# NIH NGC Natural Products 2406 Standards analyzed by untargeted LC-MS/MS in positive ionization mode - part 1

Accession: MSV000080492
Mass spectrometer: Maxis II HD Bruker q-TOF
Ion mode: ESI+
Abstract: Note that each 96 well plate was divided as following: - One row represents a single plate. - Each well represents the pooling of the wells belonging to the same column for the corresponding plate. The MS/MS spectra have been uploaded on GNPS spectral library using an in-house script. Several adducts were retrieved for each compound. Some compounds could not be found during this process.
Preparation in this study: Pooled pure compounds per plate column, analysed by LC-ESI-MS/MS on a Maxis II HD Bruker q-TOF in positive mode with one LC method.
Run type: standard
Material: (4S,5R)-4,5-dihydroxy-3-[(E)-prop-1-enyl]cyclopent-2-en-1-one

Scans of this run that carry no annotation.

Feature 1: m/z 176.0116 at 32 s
strong (>30%): 86.006 95.011 116.008
medium (5-30%): 72.993 86.995 96.003 97.010 104.017 107.000 109.989 125.013 134.981 146.012
weak (<5%): 74.977 77.001 78.012 79.024 87.932 105.014 105.941 152.988 156.992

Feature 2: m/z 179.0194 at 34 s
strong (>30%): 101.005
medium (5-30%): 142.982 159.006 161.006
weak (<5%): 157.011 158.155

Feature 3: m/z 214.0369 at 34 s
strong (>30%): 86.006 95.010 104.016 116.007
medium (5-30%): 76.999 107.002 125.012 146.010
weak (<5%): 79.024 85.940 96.002 108.999 109.989 118.003 137.004 137.062

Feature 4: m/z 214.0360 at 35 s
strong (>30%): 86.006 95.011 104.015
medium (5-30%): 116.007 125.013 146.009
weak (<5%): 77.000 86.994 94.988 96.000 97.997 107.002 118.996

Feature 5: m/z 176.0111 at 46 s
strong (>30%): 86.006 95.011 104.016 116.006 125.015
medium (5-30%): 76.999 77.975 86.994 87.104 96.000 97.003 107.002 108.010 119.923 146.008
weak (<5%): 79.028 138.975

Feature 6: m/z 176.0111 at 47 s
strong (>30%): 95.010 104.015
medium (5-30%): 77.990 86.005 86.993 96.000 97.010 107.001 116.007 146.010
weak (<5%): 76.999 93.056 99.009 108.998 109.027 116.996 125.019 137.934

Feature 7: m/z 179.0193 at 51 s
strong (>30%): 101.003
medium (5-30%): 75.977 119.012 142.978 156.936 157.009 159.008

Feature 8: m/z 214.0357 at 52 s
strong (>30%): 95.010 104.015
medium (5-30%): 86.006 116.007 125.012 146.008
weak (<5%): 77.000 87.010 95.996 96.013 103.992 107.002 107.991 108.993 118.002 137.004

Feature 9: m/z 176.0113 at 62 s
strong (>30%): 95.010 104.013 116.007
medium (5-30%): 76.999 77.989 86.004 86.995 95.123 99.092 105.001 107.003 125.011 136.996 146.009
weak (<5%): 89.028 97.995 103.926 116.115 117.004

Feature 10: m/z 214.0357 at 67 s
strong (>30%): 86.005 95.009 104.015 116.006
medium (5-30%): 125.012 146.009
weak (<5%): 76.998 86.993 96.004 108.012 116.991 118.951 137.005

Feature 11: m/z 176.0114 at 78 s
strong (>30%): 95.009 104.015
medium (5-30%): 77.001 77.994 81.020 84.911 86.005 86.887 86.992 96.000 116.007 125.009 155.946
weak (<5%): 87.107 97.000 104.111 105.018 107.992 120.964 131.065

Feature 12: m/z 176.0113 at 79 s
strong (>30%): 86.996 95.009 104.014
medium (5-30%): 86.002 86.061 97.009 116.005 118.956 125.011 137.004
weak (<5%): 76.999 85.937 96.002 116.998

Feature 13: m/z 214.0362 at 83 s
strong (>30%): 86.005 95.009 104.015
medium (5-30%): 77.000 86.996 107.002 116.005 125.011 146.008
weak (<5%): 95.080 107.988 118.001 137.007 137.060

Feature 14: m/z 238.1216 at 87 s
strong (>30%): 133.077 151.089
medium (5-30%): 80.054 104.050 106.066 108.068 112.036 118.981 119.048 133.037 134.080 146.070 148.068 153.075 155.056 158.082 169.975 172.088 188.094 190.095 202.093 238.121

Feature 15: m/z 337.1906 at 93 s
strong (>30%): 135.095 147.092 319.176
medium (5-30%): 105.071 108.080 146.085 152.045 159.092 160.088 163.089 172.086 174.103 175.088 177.104 192.117 202.096 243.090 259.101 291.185 301.164 302.150 320.179

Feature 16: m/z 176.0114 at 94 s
strong (>30%): 86.005 95.010 104.015
medium (5-30%): 77.000 86.995 95.103 96.000 116.006 125.011 146.007
weak (<5%): 77.982 107.985 120.003 125.062 129.007 134.978

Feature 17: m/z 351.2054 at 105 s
strong (>30%): 319.178
medium (5-30%): 95.058 117.057 119.062 135.089 137.109 147.065 147.092 149.109 159.091 163.083 174.103 177.105 187.090 192.117 220.113 251.112 273.180 301.164 302.155 319.144 320.172

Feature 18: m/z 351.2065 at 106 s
strong (>30%): 147.093 319.176
medium (5-30%): 108.083 121.075 135.091 136.052 137.107 149.107 159.091 163.086 164.117 174.104 177.103 185.071 192.113 215.096 251.116 273.170 291.181 301.167 302.158 320.185

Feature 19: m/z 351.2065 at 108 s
strong (>30%): 147.092 319.176
medium (5-30%): 108.083 135.092 137.108 148.091 149.077 149.110 159.085 160.089 174.105 177.104 220.110 230.088 243.087 251.114 258.163 273.171 291.180 301.168 302.159 320.180

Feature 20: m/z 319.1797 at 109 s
strong (>30%): 84.961 162.973 180.983
medium (5-30%): 85.969 119.073 123.044 140.042 152.990 165.106 171.004 175.952 184.983 191.110 192.115 198.995 204.066 216.075 220.107 244.093 274.118 276.112 295.068

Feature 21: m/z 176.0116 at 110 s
strong (>30%): 95.010 104.014
medium (5-30%): 76.998 86.003 86.993 108.010 116.006 146.006
weak (<5%): 95.998 105.019 109.987 116.996 119.995 120.965 137.001 147.005

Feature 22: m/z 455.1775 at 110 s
strong (>30%): 79.022 137.060 187.076 217.084 291.102 311.126 323.128 341.135
medium (5-30%): 138.066 174.068 175.073 189.090 219.082 247.077 248.083 263.107 279.102 280.109 292.104 296.101 324.129 342.139

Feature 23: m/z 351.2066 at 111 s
strong (>30%): 137.109 147.091 301.164 319.177
medium (5-30%): 131.057 133.077 135.090 145.078 146.080 149.109 158.073 159.078 163.086 177.102 192.112 202.091 220.108 243.090 246.161 251.116 260.141 291.183

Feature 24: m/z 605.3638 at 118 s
strong (>30%): 303.182
medium (5-30%): 176.118 235.118 304.185 605.355
weak (<5%): 149.107 159.094 177.121 245.102 260.124

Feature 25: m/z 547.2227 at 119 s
strong (>30%): 137.060 187.075 217.084 291.104 341.139
medium (5-30%): 125.061 131.046 138.064 153.054 174.068 175.077 188.078 189.091 247.074 251.107 277.083 279.104 302.091 311.124 323.128 342.141 378.119

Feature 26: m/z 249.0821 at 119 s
strong (>30%): 79.023 125.061 153.056
medium (5-30%): 97.065 171.066
weak (<5%): 80.026 82.041 126.071 169.103

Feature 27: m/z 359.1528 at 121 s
strong (>30%): 137.061 174.073 175.077 187.077 217.092
medium (5-30%): 79.020 83.051 98.070 122.037 125.056 126.066 144.072 153.057 157.064 159.035 160.045 172.000 207.092 219.080 249.053 260.089 262.093

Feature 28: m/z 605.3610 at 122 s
strong (>30%): 303.180 396.130
medium (5-30%): 108.055 109.075 152.080 175.077 176.117 204.116 235.039 235.116 245.100 253.133 304.183 306.087 324.198 397.133 398.112 403.104 433.112 436.105 538.162 605.365

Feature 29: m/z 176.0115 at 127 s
strong (>30%): 95.010 104.015
medium (5-30%): 76.999 77.989 86.006 107.988 116.006 125.010 137.008 146.008
weak (<5%): 95.998 103.968 130.006 130.023 154.967

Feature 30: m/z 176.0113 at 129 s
strong (>30%): 86.005 95.010 104.014
medium (5-30%): 77.001 78.990 86.992 96.000 107.985 108.012 113.018 116.006 125.010
weak (<5%): 77.988 85.930 89.998 90.871 92.924 99.005 100.982 108.993 129.004 136.996

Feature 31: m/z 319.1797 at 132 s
strong (>30%): 147.080 162.103 289.166
medium (5-30%): 84.961 133.073 134.072 135.092 145.076 146.072 148.085 162.978 163.110 174.102 180.986 198.995 246.111 261.135 290.168 301.166 319.177
weak (<5%): 217.071 240.988

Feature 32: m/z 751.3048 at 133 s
strong (>30%): 137.061 175.075 187.075 189.090 679.255
medium (5-30%): 157.064 176.078 217.086 249.088 278.099 310.119 321.106 339.124 543.202 555.206 573.210 631.230 649.240 661.237 667.251 680.269 697.265

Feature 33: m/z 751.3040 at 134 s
strong (>30%): 137.061 187.075 189.091
medium (5-30%): 157.064 175.075 217.087 254.094 261.094 269.083 277.084 293.120 306.127 307.093 309.112 310.121 325.108 339.123 525.192 543.205 649.243 679.252 697.260

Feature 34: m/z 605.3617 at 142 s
strong (>30%): 303.181 605.357
medium (5-30%): 147.091 176.119 204.114 235.118 275.184 304.183 587.346
weak (<5%): 135.092 149.104 159.093 177.105 258.160 260.125 471.264

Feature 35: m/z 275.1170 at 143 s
strong (>30%): 275.114
medium (5-30%): 108.056 122.098 132.071 133.076 134.076 147.091 149.107 159.092 160.086 161.095 176.117 207.051 230.093
weak (<5%): 106.041 119.061 144.071 160.055 172.065 179.059 187.071 202.099

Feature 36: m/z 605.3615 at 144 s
strong (>30%): 303.181
medium (5-30%): 235.118 304.184 605.355
weak (<5%): 176.118 207.122 236.124

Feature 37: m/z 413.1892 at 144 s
strong (>30%): 120.081 176.069 219.075 223.045 223.145 266.100 267.109 290.152 335.169
medium (5-30%): 101.951 148.078 150.128 152.046 167.157 191.083 192.081 193.092 195.145 206.021 275.142 291.156 336.176

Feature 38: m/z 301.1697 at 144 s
strong (>30%): 147.090 160.088 161.097 233.101 273.170 301.166
medium (5-30%): 108.054 132.069 133.074 134.093 144.057 149.107 159.091 160.050 176.119 187.081 188.089 205.109 230.094 243.125 257.140 274.174

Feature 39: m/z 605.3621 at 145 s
strong (>30%): 303.181
medium (5-30%): 235.118 304.185 605.355
weak (<5%): 176.118 218.093 236.121

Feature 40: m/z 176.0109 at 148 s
strong (>30%): 95.010 104.014
medium (5-30%): 77.977 86.004 86.082 86.994 109.041 116.007 120.965 125.014 146.009 154.961

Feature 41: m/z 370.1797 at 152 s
strong (>30%): 106.027 177.102
medium (5-30%): 78.036 83.062 108.045 109.065 134.039 139.050 148.075 151.055 154.069 154.928 172.952 175.088 178.044 179.070 188.061 239.128 257.137 261.901 289.107 353.097

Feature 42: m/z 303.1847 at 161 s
strong (>30%): 159.094 176.118 303.182
medium (5-30%): 80.062 109.064 119.059 130.074 133.075 134.075 138.016 147.089 149.106 160.089 161.073 161.096 177.120 201.083 225.012 232.111 235.116 245.101 260.130

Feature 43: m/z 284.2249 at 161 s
strong (>30%): 145.102 161.095 231.137 249.147
medium (5-30%): 93.074 131.088 135.085 143.087 145.065 147.082 150.950 159.081 172.087 173.087 185.101 186.105 191.022 198.109 201.129 203.104 231.169 267.091

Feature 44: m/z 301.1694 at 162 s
strong (>30%): 147.091 205.107 273.171 301.166
medium (5-30%): 107.061 133.065 134.076 134.095 144.068 149.107 159.090 160.089 161.093 176.117 188.083 190.068 204.111 205.195 233.105 257.144 274.173 285.128

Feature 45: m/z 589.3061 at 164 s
strong (>30%): 189.092
medium (5-30%): 145.066 147.081 159.083 171.078 190.095 199.124 217.129 245.122 263.133 277.146
weak (<5%): 131.049 143.086 148.091 157.108 167.061 185.094 203.112 246.122 247.131 318.152 393.109

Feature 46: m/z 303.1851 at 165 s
strong (>30%): 176.120 303.182
medium (5-30%): 132.083 133.074 134.070 145.101 147.094 149.109 152.989 155.022 159.090 159.120 161.095 162.099 165.004 165.024 174.054 216.118 233.148 235.122 245.101 275.187

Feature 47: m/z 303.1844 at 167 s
strong (>30%): 303.180
medium (5-30%): 94.070 107.063 134.983 135.090 147.001 147.089 155.021 161.095 165.004 175.125 176.118 177.116 183.014 203.147 204.098 223.230 225.011 225.088 235.120 245.108 248.118

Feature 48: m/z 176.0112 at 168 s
strong (>30%): 86.005 95.009 104.014
medium (5-30%): 76.999 86.992 96.003 116.005 125.010
weak (<5%): 97.003 102.016 103.971 105.013 107.988 108.966 112.015 138.972 146.004 156.985

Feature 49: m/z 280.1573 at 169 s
strong (>30%): 129.070 157.065 185.060 203.070 245.116
medium (5-30%): 118.075 128.062 130.073 131.083 132.092 134.074 173.059 175.077 184.091 186.058 187.076 188.086 201.128 204.072 227.105 246.119
weak (<5%): 103.056

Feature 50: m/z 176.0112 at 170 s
strong (>30%): 95.009
medium (5-30%): 77.989 86.004 95.999 104.015 116.006 125.011 146.009
weak (<5%): 77.000 87.010 99.054 107.010 108.998 117.009

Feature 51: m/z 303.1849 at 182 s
strong (>30%): 176.121 303.182
medium (5-30%): 109.991 120.083 121.088 147.094 149.109 155.026 156.026 159.091 160.098 161.098 165.006 177.119 183.018 188.130 193.057 217.072 235.120 245.106 258.163 260.130

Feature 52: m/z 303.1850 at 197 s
strong (>30%): 176.117 303.183
medium (5-30%): 81.043 108.063 122.092 134.071 135.095 143.059 145.080 147.092 148.094 157.021 159.093 161.093 177.126 217.076 235.118 245.108 275.184
weak (<5%): 133.083 146.078 192.062

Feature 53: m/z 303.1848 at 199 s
strong (>30%): 176.115 303.181
medium (5-30%): 108.078 133.074 134.068 146.063 147.092 148.105 149.105 159.089 160.100 161.099 162.103 165.002 217.075 218.113 225.011 232.188 235.124 245.099 260.127
weak (<5%): 121.062

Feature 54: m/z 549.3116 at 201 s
strong (>30%): 303.180
medium (5-30%): 176.117 229.122 235.119 247.129 304.183
weak (<5%): 137.104 147.090 149.109 159.089 161.102 214.102 217.067 221.042

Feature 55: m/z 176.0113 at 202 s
strong (>30%): 86.004 95.010
medium (5-30%): 77.001 86.994 87.998 104.014 108.993 116.006 118.000 125.011
weak (<5%): 77.989 78.997 85.933 95.082 95.998 97.996 99.004 103.983 106.998 118.990 120.965 146.008

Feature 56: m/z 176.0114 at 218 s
strong (>30%): 86.006 95.010 104.016
medium (5-30%): 76.999 78.006 90.002 96.000 116.007 124.933
weak (<5%): 86.994 125.011 155.939

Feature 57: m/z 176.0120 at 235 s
strong (>30%): 95.010 104.015
medium (5-30%): 76.995 86.994 88.000 96.001 97.994 107.003 110.050 125.013 125.997 146.006
weak (<5%): 86.004 100.982 134.980

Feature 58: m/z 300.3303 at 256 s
strong (>30%): 300.326
medium (5-30%): 121.067 182.953 282.311
weak (<5%): 100.111 185.973 198.918

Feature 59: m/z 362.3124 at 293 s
strong (>30%): 79.022 284.296
medium (5-30%): 102.094 153.959 285.297 298.875
weak (<5%): 83.079 88.082 107.089 114.877 123.909 137.059 175.041 188.948 208.852 227.836 228.878 270.887 284.211 286.307 288.899 289.899

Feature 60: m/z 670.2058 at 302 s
strong (>30%): 466.111
medium (5-30%): 116.053 128.143 172.116 205.009 219.024 464.112 465.113 467.116 468.108
weak (<5%): 229.042 237.000 247.059 251.014 281.040 670.198
